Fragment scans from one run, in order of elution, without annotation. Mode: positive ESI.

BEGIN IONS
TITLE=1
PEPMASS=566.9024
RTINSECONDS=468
513.144 3
531.108 16
532.123 8
547.099 6
548.103 4
549.092 100
550.068 28
END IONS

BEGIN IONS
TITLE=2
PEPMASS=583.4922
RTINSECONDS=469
519.130 4
529.087 23
530.071 10
537.157 4
547.087 83
548.111 33
549.085 12
565.115 100
566.083 26
567.101 15
END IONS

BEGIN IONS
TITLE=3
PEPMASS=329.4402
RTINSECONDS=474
183.082 3
199.068 3
209.114 5
219.105 4
225.192 23
226.148 6
241.096 4
243.136 7
251.156 5
253.113 3
265.204 14
266.207 4
269.094 6
275.160 6
283.200 12
293.129 13
294.162 7
311.158 100
312.173 22
END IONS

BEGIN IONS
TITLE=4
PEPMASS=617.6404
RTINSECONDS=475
175.138 5
209.180 9
217.047 3
264.205 6
292.167 4
310.227 28
311.210 5
312.023 4
338.194 64
339.146 12
356.110 4
415.210 6
425.248 69
426.195 11
442.816 3
443.241 100
444.224 22
494.259 3
512.261 16
599.333 19
END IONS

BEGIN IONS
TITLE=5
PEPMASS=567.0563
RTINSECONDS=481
513.142 4
531.093 33
532.102 15
549.109 100
550.064 31
END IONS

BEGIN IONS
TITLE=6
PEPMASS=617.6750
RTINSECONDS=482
175.071 8
209.152 8
264.210 6
292.195 9
310.248 18
338.230 37
339.266 11
425.267 45
426.267 8
443.262 87
444.185 15
444.360 6
499.339 10
512.251 13
513.290 13
545.126 6
571.051 9
574.045 11
574.984 6
576.008 13
580.335 9
581.143 11
582.045 7
584.956 6
591.319 8
597.819 8
598.197 14
599.189 41
600.043 16
600.262 9
600.988 13
601.300 7
602.026 6
602.959 16
603.949 8
604.951 100
END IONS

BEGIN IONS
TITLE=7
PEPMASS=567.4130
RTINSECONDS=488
531.117 19
532.105 7
549.102 100
550.064 30
551.057 5
END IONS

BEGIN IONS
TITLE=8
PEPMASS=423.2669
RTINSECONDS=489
173.113 33
213.177 7
223.078 12
247.087 7
249.160 7
261.139 5
277.125 13
279.126 11
287.057 6
291.189 6
295.141 48
296.219 9
303.117 6
305.131 6
308.236 8
309.151 7
327.168 7
336.136 8
351.104 42
352.196 5
353.122 7
363.174 9
365.258 6
369.092 32
375.232 9
377.176 8
379.226 31
380.210 7
381.234 7
385.172 10
387.266 13
402.256 7
403.227 100
404.236 68
405.225 41
406.315 11
END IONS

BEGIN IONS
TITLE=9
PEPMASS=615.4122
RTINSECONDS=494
270.070 3
288.097 17
289.138 4
306.066 12
310.178 5
397.185 3
454.272 5
466.258 8
571.265 31
572.206 8
597.229 100
598.164 29
END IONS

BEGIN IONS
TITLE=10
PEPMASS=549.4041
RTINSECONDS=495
485.137 3
503.114 11
504.146 3
505.144 3
513.130 6
514.171 3
521.146 5
531.096 100
532.074 37
533.083 15
END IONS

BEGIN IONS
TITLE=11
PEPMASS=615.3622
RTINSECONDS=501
288.086 19
289.106 3
306.069 11
310.205 4
397.243 4
415.221 4
454.328 6
466.248 8
569.275 3
571.242 25
572.269 7
587.246 3
597.217 100
598.211 27
599.168 5
END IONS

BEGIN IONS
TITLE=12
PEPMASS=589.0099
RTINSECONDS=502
249.897 7
340.993 7
379.116 10
385.084 8
417.275 15
423.074 24
424.064 13
431.221 13
439.081 15
439.265 12
440.078 19
449.107 35
465.073 53
466.057 8
469.553 10
485.585 8
493.491 12
508.084 9
524.126 7
525.112 9
543.053 16
544.106 11
544.990 8
546.803 8
550.397 10
553.033 11
554.121 10
554.525 11
560.217 10
560.659 7
569.043 48
570.076 93
570.523 8
571.059 100
572.226 11
577.616 11
END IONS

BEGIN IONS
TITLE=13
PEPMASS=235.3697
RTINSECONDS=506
105.114 3
119.162 8
123.100 4
131.085 34
133.083 10
135.108 4
137.034 6
139.008 20
141.069 10
142.115 8
143.099 3
144.082 17
147.145 28
149.116 9
151.116 11
157.111 39
159.139 91
161.094 27
165.079 13
174.109 5
175.132 56
176.084 34
178.147 3
179.072 15
185.130 56
189.106 100
191.124 93
193.152 12
203.092 65
205.104 3
207.161 41
217.135 18
END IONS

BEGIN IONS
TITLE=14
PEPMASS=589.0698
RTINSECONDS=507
288.178 14
341.192 20
371.774 14
401.279 20
423.105 29
439.176 43
449.095 31
450.108 16
459.220 14
465.041 36
484.109 20
507.119 13
511.303 21
515.070 29
527.094 33
527.991 13
529.058 32
534.245 14
536.962 18
541.242 27
542.592 16
544.012 17
544.339 19
552.085 18
553.157 28
557.043 24
563.077 13
567.238 20
567.863 14
569.269 27
570.203 69
571.061 100
571.185 30
572.050 13
573.145 46
580.492 15
END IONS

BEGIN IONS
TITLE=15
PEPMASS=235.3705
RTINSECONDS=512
117.074 13
123.130 5
131.154 29
133.114 7
135.122 5
139.019 11
141.079 7
141.977 3
144.121 10
147.096 42
151.096 19
157.079 49
159.138 100
161.132 27
162.026 5
165.121 13
167.140 5
174.082 5
175.071 65
176.121 68
179.161 6
185.053 37
189.130 71
191.133 60
193.087 20
197.223 5
202.067 5
203.087 57
207.108 33
211.960 3
215.147 6
217.106 26
219.069 8
END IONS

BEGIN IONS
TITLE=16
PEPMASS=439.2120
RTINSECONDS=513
171.072 5
263.146 5
285.235 10
287.161 6
303.109 28
304.081 5
305.161 13
306.208 4
323.183 4
385.242 28
386.272 8
393.260 3
403.271 40
404.282 11
421.268 100
422.251 28
END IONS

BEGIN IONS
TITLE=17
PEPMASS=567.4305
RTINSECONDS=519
513.130 5
531.099 29
532.087 9
533.100 4
549.103 100
550.069 37
551.063 4
END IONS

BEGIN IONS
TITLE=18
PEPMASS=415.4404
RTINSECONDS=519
119.130 100
120.126 13
127.037 9
133.130 16
246.999 6
259.022 7
260.146 3
277.025 14
279.214 4
295.085 21
297.109 3
370.113 4
397.106 21
398.185 4
END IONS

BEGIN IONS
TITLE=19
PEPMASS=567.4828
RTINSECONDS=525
513.103 8
531.113 84
532.090 29
533.078 8
549.090 100
550.071 36
551.131 5
END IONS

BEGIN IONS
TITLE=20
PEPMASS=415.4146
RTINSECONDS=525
119.098 100
120.045 20
127.039 6
133.010 16
145.053 8
151.101 5
177.220 4
195.209 5
216.022 4
247.051 15
261.147 4
277.056 14
279.125 4
282.341 8
295.065 36
326.023 6
327.178 4
351.244 4
359.960 9
397.171 34
398.188 6
END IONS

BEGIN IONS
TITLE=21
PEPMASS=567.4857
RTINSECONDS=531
513.107 5
514.120 3
531.111 76
532.095 28
533.089 6
549.087 100
550.064 29
551.040 9
END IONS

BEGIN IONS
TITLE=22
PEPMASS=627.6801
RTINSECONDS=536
185.089 4
209.196 5
226.289 4
264.202 5
269.065 5
272.074 11
273.071 9
288.146 4
290.089 23
291.288 4
306.113 3
324.144 7
338.188 26
339.132 3
356.090 4
425.221 6
450.262 4
462.320 6
468.133 5
469.162 5
480.175 7
481.142 4
498.245 9
522.281 13
582.256 15
583.217 7
585.327 17
592.194 4
599.222 4
601.353 4
609.256 11
610.201 100
610.743 4
611.272 80
612.366 3
END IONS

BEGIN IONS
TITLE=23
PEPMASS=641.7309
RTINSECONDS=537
286.141 5
288.022 8
289.079 5
306.054 6
336.181 4
338.262 4
385.272 4
415.080 4
425.294 3
480.240 5
492.210 5
524.095 4
536.311 4
595.241 4
596.340 5
597.283 24
598.229 12
613.291 7
623.238 100
624.260 32
625.134 12
END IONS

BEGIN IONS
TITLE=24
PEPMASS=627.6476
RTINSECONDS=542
185.091 7
209.237 5
272.053 7
273.080 10
290.080 7
310.237 5
338.197 22
356.218 5
425.189 5
441.268 4
469.286 4
481.219 4
496.217 3
522.276 10
523.315 6
582.250 21
583.276 12
584.322 4
609.324 10
610.258 100
611.217 31
612.182 4
END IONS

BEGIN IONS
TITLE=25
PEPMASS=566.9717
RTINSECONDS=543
441.098 22
442.079 6
513.073 5
519.077 3
529.058 10
531.104 78
532.077 25
547.094 56
548.108 19
549.073 100
550.034 25
END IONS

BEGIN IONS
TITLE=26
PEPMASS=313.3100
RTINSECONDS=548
133.090 9
135.116 8
145.139 9
157.083 8
159.139 23
161.154 12
165.162 8
171.121 16
173.156 28
183.130 17
187.198 11
197.130 23
199.082 8
201.106 13
203.115 16
211.078 24
213.167 16
215.163 22
217.161 11
221.090 13
225.122 20
227.139 31
228.146 41
229.146 34
231.133 21
239.149 26
243.133 25
253.211 25
257.124 28
267.176 79
268.217 10
271.179 8
277.180 38
294.250 9
295.186 100
296.205 15
END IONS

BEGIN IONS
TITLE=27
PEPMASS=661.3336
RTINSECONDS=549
211.126 4
213.195 6
215.178 4
225.149 5
229.221 8
257.116 3
265.147 6
267.192 4
268.146 4
277.175 3
286.147 4
294.084 4
295.126 8
295.369 3
295.995 6
313.192 100
314.154 22
331.169 8
332.132 6
332.959 5
333.186 5
384.015 5
387.084 4
485.116 11
543.867 7
556.304 4
620.462 4
621.105 8
626.235 4
633.261 6
642.141 8
642.858 3
643.258 57
644.214 29
644.365 6
645.366 8
END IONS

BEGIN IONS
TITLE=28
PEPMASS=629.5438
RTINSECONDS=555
209.207 3
226.237 7
257.082 11
258.069 4
264.287 4
274.117 26
275.051 44
276.066 10
280.071 5
292.140 51
293.046 7
310.181 5
316.143 4
338.180 27
339.122 3
356.258 14
425.251 18
443.229 3
496.308 17
497.348 6
506.214 3
523.741 3
524.281 21
525.262 10
542.226 11
581.246 7
584.301 4
585.497 5
586.252 4
594.229 5
601.285 22
602.286 3
611.301 100
612.258 95
613.255 26
614.223 3
END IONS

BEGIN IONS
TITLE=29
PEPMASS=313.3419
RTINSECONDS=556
117.053 12
144.991 21
147.160 19
157.053 16
171.178 10
183.097 24
193.094 17
197.176 39
199.134 23
200.242 10
201.100 28
203.073 30
211.040 23
213.149 25
215.111 17
225.077 21
227.070 11
228.084 10
228.931 20
230.272 9
231.046 21
239.110 17
242.147 9
253.035 30
254.084 18
257.159 11
258.108 10
266.147 13
267.139 70
269.991 12
276.126 14
277.186 19
278.221 9
285.145 10
295.173 100
296.248 97
END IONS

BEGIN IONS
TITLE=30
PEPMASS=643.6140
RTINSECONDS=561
226.169 3
288.087 11
306.086 8
338.204 6
482.215 6
494.199 4
599.309 36
600.257 8
625.237 100
626.266 39
627.140 3
END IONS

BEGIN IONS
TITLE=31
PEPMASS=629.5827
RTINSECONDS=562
257.072 11
274.079 13
275.091 32
276.046 4
280.107 8
292.135 38
293.116 7
294.054 5
310.268 6
316.017 6
338.208 9
356.244 13
357.086 6
379.262 4
385.169 3
386.204 3
425.214 16
426.273 7
444.159 4
478.147 4
484.178 5
496.286 8
497.270 7
524.214 16
542.234 6
565.348 5
566.273 4
583.393 5
585.261 5
586.210 5
598.095 4
601.325 15
611.273 100
612.231 78
613.293 21
614.232 4
END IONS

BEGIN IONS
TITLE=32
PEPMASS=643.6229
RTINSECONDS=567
288.081 16
289.037 4
306.128 8
310.213 5
313.168 18
314.228 5
338.189 5
356.262 4
425.164 3
494.240 5
495.351 4
598.178 5
599.224 30
600.230 6
615.252 4
624.355 5
625.242 100
626.245 26
627.233 6
END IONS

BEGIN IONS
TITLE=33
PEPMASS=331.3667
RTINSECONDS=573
227.185 9
267.208 16
268.232 3
277.223 3
285.205 3
295.191 15
296.183 4
313.187 100
314.212 19
END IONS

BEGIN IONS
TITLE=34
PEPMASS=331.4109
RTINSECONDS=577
225.124 4
227.174 10
267.191 18
268.183 4
295.169 13
313.194 100
314.169 21
END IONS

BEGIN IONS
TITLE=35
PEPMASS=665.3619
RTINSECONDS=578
197.051 7
328.067 5
335.075 5
360.215 17
361.258 5
437.194 5
443.235 12
461.167 4
504.220 7
505.252 3
516.280 25
517.310 9
518.288 3
534.230 100
535.266 36
536.202 4
548.147 4
560.242 20
561.305 4
621.287 23
622.275 3
637.235 5
647.277 12
END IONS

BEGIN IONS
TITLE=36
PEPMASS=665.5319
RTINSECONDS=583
197.052 5
314.244 4
328.062 11
332.160 5
333.172 3
335.087 7
360.195 20
437.270 6
443.239 7
504.253 12
516.292 33
517.310 10
534.277 100
535.243 38
536.250 5
548.219 4
560.256 12
561.188 4
607.287 8
621.247 19
622.319 6
637.274 6
645.353 5
646.244 4
647.267 12
648.230 4
END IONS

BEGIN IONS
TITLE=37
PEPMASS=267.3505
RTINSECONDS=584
145.144 3
155.138 7
157.077 6
159.154 11
169.090 11
171.130 14
173.122 7
183.092 12
185.145 9
197.108 30
199.082 5
209.063 5
211.134 100
212.091 5
225.120 60
239.116 13
END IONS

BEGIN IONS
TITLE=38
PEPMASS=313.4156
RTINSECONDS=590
107.143 4
133.134 7
145.090 4
159.119 12
171.105 9
173.137 7
185.118 8
187.115 9
189.100 5
197.134 11
199.137 7
203.109 6
211.115 26
212.153 5
213.151 15
215.145 6
219.120 5
225.177 12
226.182 4
227.157 43
228.200 28
229.123 14
231.124 13
239.134 13
241.201 8
243.128 30
251.175 8
253.156 18
254.184 7
257.158 39
258.092 5
267.226 100
268.183 27
277.161 14
295.193 47
296.247 15
END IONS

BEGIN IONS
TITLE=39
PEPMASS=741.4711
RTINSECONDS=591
411.211 10
412.132 3
429.095 4
493.094 9
629.324 4
659.086 30
660.066 21
677.043 100
678.030 18
699.277 6
700.315 4
721.348 4
723.410 9
724.388 6
END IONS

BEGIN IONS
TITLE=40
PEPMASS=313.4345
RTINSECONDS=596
119.122 5
153.106 6
157.173 8
159.150 11
161.159 8
171.104 18
173.167 11
183.102 5
185.085 8
187.167 12
191.081 4
197.078 5
199.208 7
201.163 8
205.113 9
211.145 20
213.131 14
217.145 5
225.144 23
226.167 14
227.180 54
228.181 37
229.169 8
231.137 22
239.128 15
243.125 18
251.147 6
253.182 25
254.191 6
257.118 20
267.170 100
268.157 28
271.136 6
277.137 16
295.170 73
296.174 28
END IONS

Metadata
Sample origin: Fungi
Mass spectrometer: amaZon X
Preparation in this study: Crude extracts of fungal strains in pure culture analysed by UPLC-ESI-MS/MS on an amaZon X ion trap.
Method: UPLC-ESI-MS/MS, amaZon X
Setting: root endosphere isolate
Material: crude extract of pure fungal culture
Data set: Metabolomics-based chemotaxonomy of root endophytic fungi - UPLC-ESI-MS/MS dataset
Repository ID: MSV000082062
